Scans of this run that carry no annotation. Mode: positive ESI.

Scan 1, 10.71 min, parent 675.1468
strong (>30%): 117.092 197.118 373.243 373.743 375.242 380.250 389.258 402.267 402.761 409.274 409.770 431.284 431.786 433.287 438.292 438.800 447.299 451.298 460.309 460.805 467.319 467.814 489.330 489.835 491.325 496.334 505.341 518.354 547.373 554.380 563.384 576.388 621.426 665.449 671.702 672.452

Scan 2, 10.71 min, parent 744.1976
strong (>30%): 273.192 352.222 371.240 380.250 381.237 389.252 409.271 438.293 439.289 447.304 467.316 468.307 497.327 505.344 526.343 621.436 623.406 679.468 696.819 697.150 697.480 740.506 741.180 741.241 741.497
medium (5-30%): 117.092 373.237 405.259 424.286 555.366 737.516

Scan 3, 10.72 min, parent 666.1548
strong (>30%): 371.248 380.253 389.260 409.277 438.300 438.802 447.304 467.317 496.341 496.844 505.346 563.391 621.442
medium (5-30%): 117.095 215.151 313.206 331.214 342.224 351.234 380.756 429.295 437.285 467.821 487.339 503.329 622.436 663.132

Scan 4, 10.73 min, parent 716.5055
strong (>30%): 716.507
medium (5-30%): 667.468 667.807 668.141 696.815 697.158
weak (<5%): 99.083 117.104 233.181 313.212 351.740 371.259 380.255 395.760 419.272 424.282 438.794 453.304 453.800 467.319 546.380 569.384 598.414 651.450 668.477 668.811 669.138 681.975 682.207 682.471 697.488 712.422 712.818 713.766 713.994 714.272

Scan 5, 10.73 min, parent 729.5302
strong (>30%): 682.150 682.483 682.815 683.153
medium (5-30%): 117.093 313.201 347.214 359.233 380.256 388.254 389.267 417.275 424.784 438.300 446.298 446.798 453.299 475.320 482.327 504.343 505.345 525.364 533.358 621.441 679.481 695.470 726.183

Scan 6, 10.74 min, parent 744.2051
strong (>30%): 117.097 186.132 352.227 380.257 380.745 381.242 389.262 410.270 438.303 439.291 439.786 447.305 467.324 468.309 468.812 496.345 497.329 525.364 526.356 563.391 667.803 668.146 681.466 696.826 697.159 697.490 737.515 739.507 740.501 740.845 741.307 741.521

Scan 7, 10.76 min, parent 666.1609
strong (>30%): 117.095 175.139 186.129 331.220 351.735 371.255 380.258 389.263 409.280 438.304 438.802 447.308 467.323 496.345 496.853 505.353 525.370 525.872 554.883 563.397 621.442
medium (5-30%): 313.207 467.831

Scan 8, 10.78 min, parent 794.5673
strong (>30%): 794.569
medium (5-30%): 667.464 745.862
weak (<5%): 345.225 367.732 419.272 467.356 468.325 511.350 519.344 577.893 584.094 660.480 667.811 681.941 682.151 682.493 683.154 709.511 716.509 731.194 731.536 745.535 746.202 746.532 746.869 746.952 752.261 768.278 769.522

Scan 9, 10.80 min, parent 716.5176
strong (>30%): 716.518
weak (<5%): 117.096 175.141 337.216 361.237 366.245 371.257 389.270 395.267 409.283 424.283 447.310 453.314 467.331 482.332 511.360 525.377 540.385 563.396 569.404 607.431 621.446 651.457 667.480 667.818 668.154 668.483 668.817 709.496

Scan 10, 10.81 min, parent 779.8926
strong (>30%): 779.893
medium (5-30%): 186.132 667.818 668.146 716.844 730.861 731.193 731.527 731.860 732.199
weak (<5%): 150.097 366.251 373.246 374.742 389.268 395.272 402.269 410.278 410.779 446.306 446.804 447.309 461.321 461.828 489.330 652.455 667.478 668.469 668.503 693.990 715.765 716.172 716.512 731.736 732.325 732.553

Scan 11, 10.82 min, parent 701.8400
strong (>30%): 701.841
medium (5-30%): 682.154 682.486
weak (<5%): 97.068 108.090 117.097 137.113 158.977 175.138 233.181 313.210 371.265 389.268 401.271 402.271 409.277 438.306 438.807 439.298 447.313 460.329 489.348 496.348 518.855 547.381 563.398 621.449 659.965 660.205 671.455 679.491 682.211 682.832 699.251

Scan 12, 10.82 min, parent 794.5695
strong (>30%): 794.569
medium (5-30%): 745.863
weak (<5%): 103.083 115.079 139.048 335.219 366.746 400.358 402.780 430.289 438.299 453.300 512.342 595.402 667.471 667.828 668.143 671.460 683.152 701.855 716.182 716.529 716.845 717.169 730.849 731.191 731.538 731.882 737.532 745.501 745.539 746.198 746.526 746.864 763.817 792.414

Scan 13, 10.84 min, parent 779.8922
strong (>30%): 779.892
medium (5-30%): 667.819 731.531
weak (<5%): 117.098 175.140 186.134 208.146 277.217 313.213 330.216 343.235 366.243 373.251 381.249 403.260 438.302 447.306 467.315 490.340 491.343 525.369 548.366 555.882 591.410 662.464 667.491 668.160 716.205 716.514 716.839 730.867 731.190 731.845 732.515 733.169 735.702

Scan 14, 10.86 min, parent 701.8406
strong (>30%): 701.840
weak (<5%): 87.047 117.096 175.141 233.183 375.256 380.264 380.767 389.264 402.275 409.281 431.296 431.796 433.293 438.307 447.312 491.345 505.353 554.391 563.396 607.428 621.440 634.450 649.203 659.970 665.476 679.492 681.960 682.158

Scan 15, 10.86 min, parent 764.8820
strong (>30%): 764.880
medium (5-30%): 716.177 716.513 716.849 717.522
weak (<5%): 186.132 226.958 257.159 294.954 366.251 381.253 417.786 424.301 467.840 468.310 496.341 504.349 519.373 526.857 547.396 667.824 701.503 711.860 716.289 717.184 721.834 745.537 746.189

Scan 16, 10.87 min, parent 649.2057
strong (>30%): 649.206
medium (5-30%): 303.186 329.200 343.240 351.230 353.725 389.286 393.213 395.260 411.271 424.801 453.309 476.308 482.305 483.328 511.367 546.397 590.091 621.451 636.816 647.465

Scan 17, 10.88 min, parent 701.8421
strong (>30%): 701.843
weak (<5%): 117.095 157.128 179.124 186.129 233.184 273.182 351.244 364.252 373.251 375.250 389.268 402.273 409.286 409.787 431.301 438.307 460.321 467.325 491.342 496.357 505.355 518.363 563.399 576.412 607.428 621.446 679.485 697.098

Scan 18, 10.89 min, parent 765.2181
strong (>30%): 765.217
medium (5-30%): 716.520 716.848
weak (<5%): 99.086 215.175 332.222 389.264 402.269 409.284 410.276 431.792 439.297 447.314 467.330 468.828 497.341 511.358 518.872 525.889 526.363 555.383 563.392 584.407 591.400 593.412 621.437 681.480 716.182 717.183 717.512 762.544

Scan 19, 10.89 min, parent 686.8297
strong (>30%): 686.831
weak (<5%): 108.088 215.155 380.261 380.763 409.282 438.807 447.313 467.327 496.347 496.851 505.357 554.391 563.398 621.453 667.483 667.817 668.147 671.461 671.731 677.470 679.497 683.163 683.506

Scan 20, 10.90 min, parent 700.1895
strong (>30%): 117.096 208.146 371.255 373.254 380.264 389.263 402.274 409.283 409.787 431.295 433.296 438.809 447.308 460.319 460.828 467.331 489.342 489.842 496.352 505.356 525.383 563.399 621.450 666.485 679.487 696.483 696.742 696.982 697.243 697.498

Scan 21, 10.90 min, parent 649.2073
strong (>30%): 649.209
medium (5-30%): 158.968 165.120 305.182 374.258 375.231 377.916 383.311 389.270 412.231 417.279 438.274 453.828 460.310 482.359 490.822 584.418 627.448 645.450 645.667 647.330 647.472

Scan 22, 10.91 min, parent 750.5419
strong (>30%): 750.540
medium (5-30%): 701.506 701.841 702.175 702.502
weak (<5%): 215.150 233.179 342.236 409.285 438.309 467.326 475.317 489.333 505.362 525.379 533.374 554.389 583.922 607.414 687.153 687.506 702.847 703.186 707.489 730.851 731.190 731.519 737.536

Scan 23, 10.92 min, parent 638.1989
strong (>30%): 638.197
medium (5-30%): 90.979 163.021 226.964 291.960 313.218 347.223 353.231 365.741 366.251 403.273 415.782 431.775 446.308 450.311 483.822 486.532 491.306 496.338 518.851 551.376 563.893 579.506 583.422 584.883 608.262 621.939 634.501 634.701 635.437

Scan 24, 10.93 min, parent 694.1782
strong (>30%): 157.129 317.203 351.237 373.249 375.253 380.257 380.762 381.257 389.270 402.279 402.775 409.282 431.296 431.801 433.297 438.303 438.800 447.311 460.317 467.328 489.338 489.845 496.354 496.847 505.350 516.360 517.372 518.368 518.869 524.358 525.370 547.381 547.889 554.895 667.810 668.144

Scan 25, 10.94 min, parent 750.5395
strong (>30%): 750.539
medium (5-30%): 701.840 702.169
weak (<5%): 117.098 313.210 417.278 417.778 424.794 431.297 431.794 438.305 445.297 446.304 467.331 475.326 475.818 504.841 505.353 533.875 554.404 591.418 620.934 701.501 701.583 702.501 702.850 737.532

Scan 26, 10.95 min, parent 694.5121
strong (>30%): 175.139 186.131 255.166 314.218 335.225 373.251 375.253 380.259 389.266 402.273 409.279 431.299 433.294 438.306 438.803 460.318 460.823 461.316 467.323 467.828 487.339 489.336 489.840 496.347 503.349 505.353 518.360 518.865 525.370 547.377 554.392 596.942 621.454 679.480 692.486
medium (5-30%): 208.143

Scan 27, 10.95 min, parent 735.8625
strong (>30%): 735.865
medium (5-30%): 686.830 687.164 687.498 687.834 716.182
weak (<5%): 99.084 108.088 115.082 173.083 226.955 308.210 313.211 380.263 389.275 395.264 423.283 424.272 430.291 438.305 453.313 460.318 526.368 540.375 554.903 569.391 651.450 652.473 686.621 688.167 688.506 696.732 701.490 716.511 716.853 717.215

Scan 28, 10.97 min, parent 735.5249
strong (>30%): 735.524
medium (5-30%): 686.824 687.160 687.491 687.831
weak (<5%): 175.139 197.121 205.153 366.239 389.257 409.282 467.326 482.327 496.847 512.373 525.372 525.868 540.368 554.386 679.485 687.280 688.168 688.495 696.500 716.175 716.498 716.834 718.837 718.998 733.260

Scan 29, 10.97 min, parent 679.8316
strong (>30%): 117.095 175.138 313.205 380.255 380.762 389.264 409.279 409.781 438.302 438.809 447.307 467.324 467.828 496.346 496.845 525.863 545.389 603.439 621.440
medium (5-30%): 157.107 157.126 206.155 233.184 331.221 351.234 351.734 437.298 448.314 466.317 495.341 497.354 505.352 525.370 545.899 554.389 677.479

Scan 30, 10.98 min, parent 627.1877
strong (>30%): 627.184
medium (5-30%): 140.995 221.008 231.072 245.145 257.145 288.196 330.212 410.782 416.927 417.284 424.790 437.300 438.294 452.293 453.308 524.352 524.684 537.337 547.886 575.394 576.735 592.389 622.431 623.453 624.065 624.407 625.301 625.339 625.404

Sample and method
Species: Mus musculus
Instrument: maXis
Sample: method: C18 reverse phase, positive ESI LC-MS/MS; time: day after treatment: d12; treatment: 3SL in drinking water; material: feces; treatment stage: Post-treatment
Keywords: Metabolomics
MassIVE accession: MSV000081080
